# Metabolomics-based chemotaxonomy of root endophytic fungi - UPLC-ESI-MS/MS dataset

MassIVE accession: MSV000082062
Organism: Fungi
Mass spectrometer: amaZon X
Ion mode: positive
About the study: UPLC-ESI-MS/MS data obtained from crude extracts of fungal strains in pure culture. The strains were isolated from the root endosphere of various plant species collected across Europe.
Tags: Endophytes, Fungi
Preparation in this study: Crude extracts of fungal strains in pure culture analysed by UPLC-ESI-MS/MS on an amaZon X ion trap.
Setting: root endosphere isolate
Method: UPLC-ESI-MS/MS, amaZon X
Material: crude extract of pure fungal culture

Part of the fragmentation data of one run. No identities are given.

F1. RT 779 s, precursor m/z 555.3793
strong (>30%): 371.0521 372.0674 538.4683
medium (5-30%): 355.0620 355.9898 357.0126 371.6908 373.0190 465.4240 493.2514 494.3301 511.2435 518.8893 519.8580 535.4757 535.8396 536.2384 536.5375 537.1828 537.3895 538.1947 539.2622

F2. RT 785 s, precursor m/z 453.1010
strong (>30%): 309.1584 312.3761 325.1558 411.2083 413.2019 431.7030
medium (5-30%): 295.1092 310.3705 311.1879 313.3817 410.1797 410.8247 431.1035 432.0402 432.3855 432.7401 433.1025 433.4554 433.7828 434.3086 434.8671 450.8950

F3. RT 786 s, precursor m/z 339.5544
strong (>30%): 303.2742 321.2815
medium (5-30%): 185.1739 195.1667 199.1542 209.2197 227.1673 241.2107 255.2101 269.2490 283.2528 304.3032 322.2967
weak (<5%): 135.0996 163.1789 167.1357 171.1016 177.1954 181.0804 213.1516 219.1623 223.1478

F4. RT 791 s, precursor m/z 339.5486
strong (>30%): 303.3087 321.2253
medium (5-30%): 171.1476 177.1426 185.0634 195.1823 199.1320 205.1987 213.1098 221.1151 227.1833 237.1592 241.2327 251.1057 255.1621 269.1426 283.2286 322.2846
weak (<5%): 153.0220 182.9492 191.0954 233.1433

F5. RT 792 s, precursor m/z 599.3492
strong (>30%): 555.2206 581.3297 582.3153
medium (5-30%): 299.1255 327.0531 342.8737 361.1705 371.1935 372.2149 419.1646 493.1671 511.1488 512.2469 537.1589 553.1333 556.1851 579.5948 580.4464 580.8370 581.6532 583.3802 597.2036

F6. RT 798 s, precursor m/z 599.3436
strong (>30%): 449.2170 481.2701 555.2147 556.2109 581.4023
medium (5-30%): 322.3100 371.1124 406.2094 415.2687 416.2244 467.1701 507.4238 512.2659 513.2234 527.4353 552.3600 553.4557 558.0432 578.3040 579.2606 582.3678 597.3228

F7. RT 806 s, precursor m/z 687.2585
strong (>30%): 515.3404 600.1992 643.2789 668.4113 669.4304
medium (5-30%): 255.1166 283.8980 365.4258 395.3898 419.2224 467.2070 517.3965 555.2163 599.2026 601.2783 625.0030 644.3315 649.3809 667.2938 667.5961 670.2381 684.5524

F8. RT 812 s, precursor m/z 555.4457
strong (>30%): 299.1164 300.3388 511.2526 515.0481 536.4457 537.1335 537.3977 538.4490 539.3541
medium (5-30%): 235.0044 310.2385 337.2424 357.0638 361.1118 423.2027 456.1616 510.4148 535.4509 536.0560 538.9030 539.6407 540.2719

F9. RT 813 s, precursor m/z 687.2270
strong (>30%): 523.3077 543.3798 599.2361 600.2468 643.2834 669.2817
medium (5-30%): 405.3265 487.3000 524.3339 555.2484 581.0912 601.0271 625.1887 639.2288 644.3157 649.3412 651.3817 667.5331 668.1799 668.5546 670.3748 685.4095

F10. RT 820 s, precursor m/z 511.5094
strong (>30%): 256.2222 283.1189 324.3962 436.1777 492.2371 493.3525
medium (5-30%): 325.2925 328.1077 345.1772 404.9294 419.2651 420.0047 431.3792 435.1787 437.1942 438.2689 465.2950 469.5551 475.2773 476.1472 494.1538 495.0884

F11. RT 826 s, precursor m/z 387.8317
strong (>30%): 341.3007
medium (5-30%): 111.1129 232.9611 241.0126 254.1052 255.1222 266.8319 342.2959
weak (<5%): 123.0948 172.0497 179.0055 210.9795 237.0325 241.9598 242.8974 246.9877 249.0086 262.1781 263.0107 269.1223 287.0382 344.0517

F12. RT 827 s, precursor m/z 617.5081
strong (>30%): 325.1170 433.1971 490.1794 538.8571 597.5096 599.3964
medium (5-30%): 342.1783 357.3034 393.2279 439.3189 488.1669 499.3870 503.2622 519.4145 533.2651 573.4542 579.3920 581.3441 598.1724 598.3736 600.2241 601.0591

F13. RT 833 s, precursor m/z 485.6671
strong (>30%): 191.2267 218.2406 255.0953 256.1506 261.0706 305.1577 315.1095 327.0533 344.1458 355.0148 374.0846 387.3299 394.3264 422.8548 436.1078 441.3557 443.2639 445.9602 449.3016 465.7727 466.3307 481.1526

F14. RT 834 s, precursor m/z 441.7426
strong (>30%): 189.1656 190.9933 233.1159 235.0965 285.1542 287.1911 395.2693 405.2823 423.3556 425.2362
medium (5-30%): 146.9394 159.0151 177.1480 185.1102 217.0656 231.1155 266.3032 269.1979 271.0719 314.0536 377.2151 404.1523

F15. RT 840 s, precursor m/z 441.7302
strong (>30%): 243.2706 357.1414 423.3112 424.3716
medium (5-30%): 135.1712 147.1343 159.0856 161.1893 189.1256 191.1397 199.1389 261.1219 303.1620 315.1255 317.1070 327.1523 379.2306 398.9642 419.1441 419.8300 422.3203 425.3281

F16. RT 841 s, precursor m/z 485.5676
strong (>30%): 255.1893 305.0555 404.1158 439.1989 441.2714 462.1557 466.3675 467.2817
medium (5-30%): 199.0851 283.1944 286.8348 288.9360 315.1503 345.0844 359.1322 427.1326 451.2656 465.9114 466.1193 468.2544 468.6735 475.6890

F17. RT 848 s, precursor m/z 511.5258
strong (>30%): 283.1277 327.1757 467.1400 477.3347 493.2163 493.4549 495.2878
medium (5-30%): 255.0959 303.0255 331.2199 366.3558 373.1469 397.2476 423.1388 428.9361 445.9908 465.0704 465.3105 482.3969 487.7468 491.0842 494.4313

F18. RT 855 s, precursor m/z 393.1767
strong (>30%): 149.0211 279.0840 281.1223
medium (5-30%): 113.1237 149.9804 166.9964 260.2095 261.0001
weak (<5%): 167.9229 168.9577 259.7897 261.8023 277.9699 279.9633 282.1020

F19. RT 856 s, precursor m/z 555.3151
strong (>30%): 194.9778 295.1467 296.3317 297.3529 327.1655 334.2097 371.1417 373.1780 395.3901 408.0155 413.2431 423.3667 493.2157 497.4905 511.2069 535.4150 536.2189 536.4391 537.2275 538.4332 539.2681 553.2378

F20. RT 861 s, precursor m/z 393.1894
strong (>30%): 149.0014 279.0677
medium (5-30%): 113.1227 150.0661 167.0003 268.1458 281.1183
weak (<5%): 168.0270 171.0620 195.1201 211.1057 212.1681 213.1365 235.1579 259.8202 260.8298 261.0529 265.1017 267.0647 280.0121 373.2624 375.2176

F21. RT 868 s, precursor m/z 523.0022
strong (>30%): 270.3145 298.3466
medium (5-30%): 268.1153 271.2792 299.1962
weak (<5%): 181.0844 271.0621 283.1468 296.1783 299.8446 391.2496 449.1780 497.0882

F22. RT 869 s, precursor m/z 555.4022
strong (>30%): 291.1996 298.3611 313.2313 421.2336 423.2153 424.4280 453.0448 492.5530 510.2278 511.3180 537.4434 538.4285 553.3461
medium (5-30%): 235.1313 379.1317 395.9907 468.5229 469.2736 503.2721 509.0092 512.1189 544.7465

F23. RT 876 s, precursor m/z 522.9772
strong (>30%): 270.3072 298.3361
medium (5-30%): 271.3305 283.1603 297.1130 299.3494 391.1917 419.3228 463.2712 465.3752 477.2982 479.2742 504.1950 504.4968 505.0901 505.4726
weak (<5%): 276.2593 381.1439 409.1183 460.3804 503.3510 510.6066

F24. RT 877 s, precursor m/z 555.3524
strong (>30%): 298.3096
medium (5-30%): 299.3297 300.2059 511.2161 536.5991
weak (<5%): 282.2618 301.3398 313.1707 361.1202 371.1836 493.2804 509.2812 512.2710 536.2522 537.2759 537.4846

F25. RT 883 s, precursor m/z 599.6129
strong (>30%): 432.2416 555.2642 582.4530
medium (5-30%): 175.0843 261.0960 282.2729 371.3145 399.2878 405.0799 419.2769 433.1561 449.2672 484.2473 506.5236 517.3077 531.1750 533.1781 557.2964 581.1526 581.3933 583.6108 597.3357

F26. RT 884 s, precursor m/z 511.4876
strong (>30%): 255.1346 283.1008 327.1447 465.2300 467.1784 495.2856
medium (5-30%): 221.0411 256.2509 274.1434 284.0672 303.0761 331.0172 335.1334 348.1631 407.2086 449.4770 452.2651 468.2076 490.8974 493.2564 494.3763 509.2585

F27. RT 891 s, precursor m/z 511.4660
strong (>30%): 255.1015
medium (5-30%): 197.1054 256.1672 283.3042 327.2049 395.3549 407.2992 465.3716 467.2207 491.3554 492.3575 493.3194
weak (<5%): 170.9906 213.0937 283.0195 302.9822 341.2413 393.2461 409.4484 468.2487 495.2079 495.4677

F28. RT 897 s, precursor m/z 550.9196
strong (>30%): 298.3280 465.1766 533.2369
medium (5-30%): 199.0486 271.1675 287.1237 294.3099 296.2358 299.2920 331.1582 393.0042 393.2463 425.2359 433.3004 467.1823 491.3052 532.5259 534.1864 535.2982
weak (<5%): 272.2241 517.2369 534.5016

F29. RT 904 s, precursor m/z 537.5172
strong (>30%): 255.1114
medium (5-30%): 197.0824 213.0623 256.1360 367.1130 497.1814 519.3354
weak (<5%): 253.0656 281.0248 298.1782 303.1125 350.2324 415.3986 425.0395 463.5218 471.0122 473.1467 479.2512 491.3426 493.1955 510.2406 521.2613

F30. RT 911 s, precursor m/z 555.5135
strong (>30%): 408.0289 493.2863 509.2550 511.2215 536.3060 537.3496
medium (5-30%): 298.1826 305.1961 366.4279 371.1264 379.2234 405.1176 421.3661 449.2528 451.1806 467.3087 468.1876 512.1511 513.3016 539.2623 551.2745 553.2864

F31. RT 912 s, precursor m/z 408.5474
strong (>30%): 350.2650 366.2786 390.2495
medium (5-30%): 226.1542 240.0927 255.1137 268.1453 283.1171 284.1624 294.2257 308.2519 322.2106 336.2667 351.2762 352.2626 363.2579 364.2898 365.2836 367.3025 380.2348 381.3312 391.2831

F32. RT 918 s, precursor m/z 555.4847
strong (>30%): 222.0482 235.9000 277.9986 280.0218 298.1998 327.1765 371.0410 385.0591 467.2285 511.1784 512.2698 539.2861
medium (5-30%): 185.1469 341.2719 351.9286 407.9411 421.2406 449.1160 510.3031 510.5587 537.1629 537.4180

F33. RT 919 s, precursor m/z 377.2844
strong (>30%): 249.1788 251.1447 293.1715
medium (5-30%): 110.0779 155.0778 183.1126 195.0775 199.1004 209.1479 213.1379 223.0860 227.1189 250.1213 252.1855 253.1386 269.2133 283.1827 294.2440 297.1894 307.2227 321.2211 335.2636

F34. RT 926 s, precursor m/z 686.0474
strong (>30%): 386.8984 599.2018 643.2671 667.6796 683.4097
medium (5-30%): 294.7093 390.1781 418.1787 428.8091 429.0274 431.9680 455.0843 461.1781 514.3072 515.3331 535.1473 598.2094 601.2857 629.4789 644.1473 666.2409 669.4747

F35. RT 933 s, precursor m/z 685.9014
strong (>30%): 597.2287 599.2356
medium (5-30%): 355.1780 371.2444 405.1175 471.0844 515.4071 558.3968 600.1093 600.3748 601.3032 607.3033 608.4281 619.4005 640.4282 643.3636 644.2915 666.3680 680.3502 681.5517 682.4913 683.3741

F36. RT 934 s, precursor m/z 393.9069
strong (>30%): 268.1336 269.1278
medium (5-30%): 199.0913 213.1357 227.1359 251.1828 267.1426 270.1647 291.1683 309.2319 335.2519
weak (<5%): 134.1124 173.0568 209.1611 211.1017 241.1513 252.1911 253.1993 265.2007 283.2070 297.2014 375.1919

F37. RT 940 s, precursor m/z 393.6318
strong (>30%): 268.1218 269.1332
medium (5-30%): 134.0876 199.0970 211.0881 213.0940 251.1791 253.1472 265.2220 267.1038 309.2182 322.2869 323.1820 335.2300 336.2529 375.2255
weak (<5%): 197.0460 200.0471 281.1988 297.2693 305.1730 376.2733

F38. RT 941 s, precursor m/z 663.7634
strong (>30%): 551.2803 552.2432 607.3231
medium (5-30%): 495.2423 496.2340 608.3523
weak (<5%): 497.3134 551.9149 553.3088 609.2579

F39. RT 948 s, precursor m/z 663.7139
strong (>30%): 551.2985 552.2639 607.3086
medium (5-30%): 495.2466 496.2238 608.2938
weak (<5%): 497.2393 512.1978 549.3157 553.2924

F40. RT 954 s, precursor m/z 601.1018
strong (>30%): 349.2001 599.2261
medium (5-30%): 459.3649
weak (<5%): 350.2064 545.4974

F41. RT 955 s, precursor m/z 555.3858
strong (>30%): 298.2432 299.2827 465.2170 467.3039 493.2276 511.1676 511.3157 536.4496 537.4280
medium (5-30%): 259.1128 287.0765 313.2873 327.2242 372.8971 374.3035 407.9867 422.1156 473.3656 476.1781 511.6820 535.6814 539.4174

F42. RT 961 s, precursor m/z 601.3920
strong (>30%): 349.1569
medium (5-30%): 350.1465 351.2047 415.0430 434.2067 455.3967 459.2982 545.4699
weak (<5%): 206.9906 231.0225 293.9904 358.9283 407.2405 415.3713 427.3346 448.2407 460.3032 461.3799 533.2410 569.0223 584.3688 599.4703

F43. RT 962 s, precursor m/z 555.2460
strong (>30%): 313.1405
medium (5-30%): 314.1784 315.1869 371.1835 467.2240 511.2606 535.2660 536.2026
weak (<5%): 262.9923 327.1981 347.0616 353.1468 408.0058 424.0845 471.3036 493.2448 509.5102 537.3162 538.3306 539.4155 553.3819 555.2389

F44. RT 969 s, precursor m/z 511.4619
strong (>30%): 283.1570 303.1011 327.1165 349.9968 449.2335 467.2348
medium (5-30%): 176.8037 239.2193 305.2718 361.2219 405.1729 416.2094 453.1781 465.3797 468.3086 479.1516 481.4584 493.1451 494.2908 494.6785 495.0824 495.3953

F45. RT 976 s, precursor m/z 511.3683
strong (>30%): 283.1420 327.1166 465.2735 467.2438 493.3022
medium (5-30%): 164.9867 228.1898 284.1866 298.2885 301.1184 303.0772 303.3169 304.8969 311.2716 365.0875 380.1164 404.2192 423.1957 449.1910 450.1573 476.1470 495.3390

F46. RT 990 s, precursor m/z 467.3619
strong (>30%): 239.0786 259.0565 283.1229 421.2487 423.2410 448.3623 449.3008 451.2088
medium (5-30%): 133.0665 161.0760 229.2094 231.1035 241.9436 339.2274 354.9883 377.1794 405.1739 406.2292 417.1483 424.2585 451.3909 463.9687

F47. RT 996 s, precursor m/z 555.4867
strong (>30%): 327.0944 408.0409 511.2335
medium (5-30%): 235.1648 265.2714 303.0366 328.0415 330.3346 347.1734 351.8627 371.1655 408.9908 422.1469 449.1222 461.3056 467.1792 497.3968 512.1650 537.2126 538.5026 539.3324 553.1482

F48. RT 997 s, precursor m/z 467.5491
strong (>30%): 239.0573 259.0106 283.0810 311.0734 421.0498 421.3392 423.1644 449.3239 451.2877 463.2323
medium (5-30%): 149.1556 167.8643 217.2193 239.1614 327.1201 354.9360 355.1321 380.3422 405.1728 409.2030 411.1218 465.1826

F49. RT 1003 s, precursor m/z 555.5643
strong (>30%): 371.1295 407.9545 449.2028 511.2690 537.3002
medium (5-30%): 183.9905 221.1035 222.0158 312.1156 327.1209 351.9433 405.1024 421.3216 423.0848 442.3658 463.2728 493.2310 512.0943 519.2465 536.4643 539.3113 539.9608

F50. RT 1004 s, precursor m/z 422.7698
strong (>30%): 134.0775 336.2350 337.2657
medium (5-30%): 148.0916 195.0771 296.1777 322.2273 338.2981 350.2671 351.2126 377.2516
weak (<5%): 120.0615 135.0331 149.0600 162.1384 176.1417 196.2147 297.2402 379.1642 405.2694

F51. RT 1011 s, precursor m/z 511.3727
strong (>30%): 283.0653 303.0309 327.1509 467.1685 495.3625
medium (5-30%): 177.0158 185.0529 227.1473 229.2092 256.2225 259.1424 283.2523 301.3036 328.3043 341.0883 379.2096 423.1920 450.2292 457.4281 481.3357 482.1468 483.3656

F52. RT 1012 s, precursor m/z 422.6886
strong (>30%): 336.2450 337.2593
medium (5-30%): 134.1119 148.1073 322.3039 338.2662 350.3019 351.2770
weak (<5%): 162.1092 195.0486 296.2410 364.3299

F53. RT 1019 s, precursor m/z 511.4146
strong (>30%): 256.2479 283.1914 303.0543 327.1989 405.1707 465.2963 467.1631 493.3178 507.3348 509.2207
medium (5-30%): 177.0916 227.0870 326.2406 375.0249 379.1044 449.2970 466.1818 468.2124 494.4390 495.3445 508.4346 509.5293

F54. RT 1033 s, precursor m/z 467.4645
strong (>30%): 239.1400 283.1205 311.0511 355.0179 420.1358 421.2929 423.2511 451.3354
medium (5-30%): 147.1467 203.1739 214.9873 246.2405 259.0972 285.1742 312.3655 339.2251 340.3344 406.2307 444.7419 447.9343 450.3032 450.4755

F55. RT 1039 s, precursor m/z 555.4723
strong (>30%): 371.2111 408.0921 509.3137 511.2308
medium (5-30%): 185.0231 222.0973 268.1782 283.0519 327.1858 379.0497 387.0850 409.0742 423.1820 449.1781 467.1476 468.1529 493.1514 500.3369 514.2719 537.1278 538.0387 538.5585

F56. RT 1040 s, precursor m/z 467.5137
strong (>30%): 239.0797 283.1545 355.0852 421.2538 423.1848 451.2476
medium (5-30%): 173.1325 189.1945 198.9783 244.9033 259.0911 311.0295 337.0436 341.1528 360.1171 419.2924 420.2587 420.8885 445.2102 449.4343 450.2685 463.3180

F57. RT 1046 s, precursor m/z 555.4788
strong (>30%): 467.1950 511.1977 536.4918 537.1697 539.3307
medium (5-30%): 235.1322 297.3032 327.0991 337.0844 347.1090 351.8472 371.0431 385.1054 387.0683 407.9494 415.3066 449.2214 468.3011 493.1767 496.2405 512.1340 536.8121

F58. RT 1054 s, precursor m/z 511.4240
strong (>30%): 176.9597 256.2042 283.1834 284.3562 303.0025 327.1928 405.1571 449.2189 467.1847 468.1987 493.3250 495.0846
medium (5-30%): 257.0539 257.3026 259.2680 271.0729 285.2029 342.8070 359.1436 379.0958 423.1631 465.2369

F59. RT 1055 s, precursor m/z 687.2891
strong (>30%): 355.0459 355.9836 429.0129 429.9918 431.0211 600.2410
medium (5-30%): 325.0063 356.8167 360.0388 360.8631 372.8964 375.8958 405.2123 432.0563 493.1621 527.2819 599.2700 601.3264 643.2765 644.3452 669.4440 683.4263

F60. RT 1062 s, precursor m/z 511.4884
strong (>30%): 283.0867 327.1049 467.2449 493.3163 495.3035
medium (5-30%): 302.9670 341.8673 342.7724 343.1685 362.1195 371.1465 405.2020 423.0999 427.2654 428.0562 429.1889 435.2093 449.1803 464.8075 468.1477 492.3162 492.5862
